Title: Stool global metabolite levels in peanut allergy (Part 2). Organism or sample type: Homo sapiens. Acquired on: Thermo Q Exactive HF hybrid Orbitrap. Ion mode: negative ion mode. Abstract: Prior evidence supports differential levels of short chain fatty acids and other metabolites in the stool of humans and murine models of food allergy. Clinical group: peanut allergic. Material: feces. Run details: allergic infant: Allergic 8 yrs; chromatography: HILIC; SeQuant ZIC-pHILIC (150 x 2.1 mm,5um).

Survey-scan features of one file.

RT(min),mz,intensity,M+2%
6.03,271.0931,5.6e4,-
6.03,104.0167,4.9e4,-
6.03,131.0980,4.4e4,-
6.03,180.0662,4.4e4,-
6.06,166.0536,2.0e5,-
6.06,172.0609,1.9e5,-
6.06,90.9702,9.3e4,-
6.06,126.0164,6.3e4,-
6.06,217.0719,5.8e4,-
6.06,124.0397,5.0e4,-
6.06,254.0665,5.0e4,-
6.06,145.0792,4.9e4,-
6.06,424.1909,4.6e4,-
6.08,188.0347,2.2e5,-
6.08,200.0921,2.1e5,-
6.08,134.0464,7.6e4,-
6.08,189.0762,7.5e4,-
6.08,142.0810,6.0e4,-
6.08,87.0078,5.1e4,-
6.08,185.0451,4.6e4,-
6.08,105.0006,4.5e4,-
6.08,174.0659,4.3e4,-
6.08,174.0785,4.2e4,-
6.08,151.0063,4.1e4,-
6.10,160.0608,1.8e5,-
6.10,211.0719,1.7e5,-
6.10,235.0956,1.6e5,-
6.10,192.0676,1.1e5,-
6.10,471.1990,1.1e5,-
6.10,186.0765,8.7e4,-
6.10,151.9840,8.4e4,-
6.10,241.0827,6.2e4,-
6.10,113.0236,5.4e4,-
6.10,151.0066,4.9e4,-
6.10,171.1387,4.4e4,-
6.10,219.0502,4.1e4,-
6.12,143.1072,1.1e5,-
6.12,121.0287,7.9e4,-
6.12,185.1121,7.0e4,-
6.12,267.0731,6.5e4,-
6.12,101.0233,5.6e4,-
6.12,143.0890,5.4e4,-
6.12,200.0644,5.0e4,-
6.12,219.0509,4.9e4,-
6.12,116.0708,4.7e4,-
6.12,144.0449,4.3e4,-
6.14,227.1283,2.0e5,-
6.14,133.0499,2.0e5,-
6.14,106.0402,8.9e4,-
6.14,110.9746,6.6e4,-
6.14,226.1079,4.9e4,-
6.14,303.1087,4.8e4,-
6.14,273.0469,4.1e4,-
6.16,73.0174,2.5e5,-
6.16,224.0922,1.2e5,-
6.16,117.0547,1.1e5,-
6.16,151.7546,1.0e5,-
6.16,228.1360,5.8e4,-
6.16,275.0770,4.8e4,-
6.16,170.0944,4.6e4,-
6.16,189.0399,4.6e4,-
6.18,171.1383,7.3e4,-
6.18,246.1343,5.8e4,-
6.18,114.9355,5.8e4,-
6.18,149.0888,5.0e4,-
6.18,186.0646,4.8e4,-
6.18,209.0930,4.5e4,-
6.20,239.1033,2.6e5,-
6.20,207.0493,1.4e5,-
6.20,481.2801,9.6e4,-
6.20,121.0287,8.1e4,-
6.20,160.4265,7.5e4,-
6.20,126.0163,6.5e4,-
6.20,531.2292,6.0e4,-
6.20,154.0867,6.0e4,-
6.20,288.1560,4.8e4,-
6.20,158.0451,4.7e4,-
6.20,269.0504,4.4e4,-
6.20,103.9979,4.2e4,-
6.20,129.0914,4.0e4,-
6.22,255.0984,5.8e4,-
6.22,145.0497,5.6e4,-
6.25,240.1361,2.2e5,-
6.25,160.0610,7.9e4,-
6.25,245.1391,6.2e4,-
6.25,116.0708,6.1e4,-
6.25,192.0683,5.6e4,-
6.25,137.0790,5.4e4,-
6.25,130.0864,4.9e4,-
6.25,160.0067,4.5e4,-
6.27,258.1456,1.5e5,-
6.27,187.0604,1.3e5,-
6.27,136.0192,1.2e5,-
6.27,177.0395,6.5e4,-
6.27,185.1136,6.4e4,-
6.27,169.0981,5.5e4,-
6.27,144.0296,5.5e4,-
6.27,151.7547,5.1e4,-
6.27,457.2805,4.5e4,-
6.27,73.0346,4.0e4,-
6.29,124.0066,1.3e5,-
6.29,139.0062,1.0e5,-
6.29,129.0182,6.1e4,-
6.29,202.0716,6.1e4,-
6.29,101.0234,5.2e4,-
6.29,457.1922,5.1e4,-
6.31,218.1032,1.7e5,-
6.31,244.0281,1.3e5,-
6.31,129.0187,1.2e5,-
6.31,257.0663,8.2e4,-
6.31,160.4266,8.2e4,-
6.31,202.1077,6.1e4,-
6.31,221.0925,6.0e4,-
6.31,145.0499,5.8e4,-
6.31,128.0346,4.5e4,-
6.31,257.1390,4.3e4,-
6.31,129.0549,4.2e4,-
6.31,156.0659,4.0e4,-
6.33,110.9571,1.7e5,-
6.33,174.0554,1.4e5,-
6.33,233.0664,1.2e5,-
6.33,90.9702,9.5e4,-
6.33,379.1605,6.9e4,-
6.33,88.0391,5.3e4,-
6.33,114.0677,4.9e4,-
6.33,226.1083,4.4e4,-
6.33,124.0395,4.4e4,-
6.35,243.0805,2.4e5,-
6.35,124.0058,4.7e4,-
6.35,214.0720,4.1e4,-
6.38,197.0562,1.5e5,-
6.38,273.1705,1.5e5,-
6.38,157.1227,1.4e5,-
6.38,177.0761,5.1e4,-
6.38,253.0669,4.9e4,-
6.38,159.0293,4.5e4,-
6.40,71.0127,8.0e4,-
6.40,116.0707,4.7e4,-
6.40,367.2116,4.4e4,-
6.43,141.0551,1.1e5,-
6.43,147.0656,4.3e4,-
6.43,315.1447,4.1e4,-
6.43,282.1105,4.0e4,-
6.45,137.0791,6.9e4,-
6.45,170.0452,4.5e4,-
6.47,229.0977,1.4e5,-
6.47,121.0286,9.5e4,-
6.47,204.0871,7.4e4,-
6.47,107.5613,6.7e4,-
6.47,134.0465,4.9e4,-
6.47,103.9977,4.0e4,-
6.50,125.0348,1.5e5,-
6.50,247.0389,1.2e5,-
6.50,141.0551,9.9e4,-
6.50,88.0393,7.4e4,-
6.50,84.9499,6.6e4,-
6.50,210.0766,4.7e4,-
6.50,171.0655,4.7e4,-
6.50,189.0399,4.3e4,-
6.52,181.0053,1.8e5,-
6.52,243.0870,1.2e5,-
6.52,244.1297,1.1e5,-
6.52,240.0873,1.1e5,-
6.52,80.0106,5.1e4,-
6.52,212.0923,4.9e4,-
6.52,235.0718,4.4e4,-
6.54,181.0933,2.0e5,22
6.54,143.0706,2.0e5,-
6.54,136.0809,2.0e5,-
6.54,166.0503,1.2e5,-
6.54,135.0730,9.6e4,-
6.54,394.1977,7.1e4,-
6.54,168.0659,6.7e4,-
6.54,317.1502,6.5e4,-
6.54,316.1419,6.2e4,-
6.57,203.0319,6.4e4,-
6.57,154.0866,5.9e4,-
6.57,424.2089,4.7e4,-
6.59,137.0792,9.8e4,-
6.59,163.0394,9.4e4,-
6.59,129.0549,5.0e4,-
6.59,240.0983,4.4e4,-
6.59,196.0609,4.1e4,-
6.61,145.0499,1.9e5,-
6.61,135.0444,1.2e5,-
6.61,107.5615,7.8e4,-
6.61,207.5197,7.2e4,-
6.61,123.9013,4.9e4,-
6.61,174.1129,4.4e4,-
6.61,95.9791,4.4e4,-
6.64,186.0765,1.4e5,-
6.64,121.0286,1.2e5,-
6.64,208.0608,1.0e5,-
6.64,93.0002,1.0e5,-
6.64,169.0612,9.6e4,-
6.64,133.0499,5.6e4,-
6.64,211.6002,5.5e4,-
6.64,203.0323,5.5e4,-
6.64,242.1029,5.4e4,-
6.64,191.0014,4.7e4,-
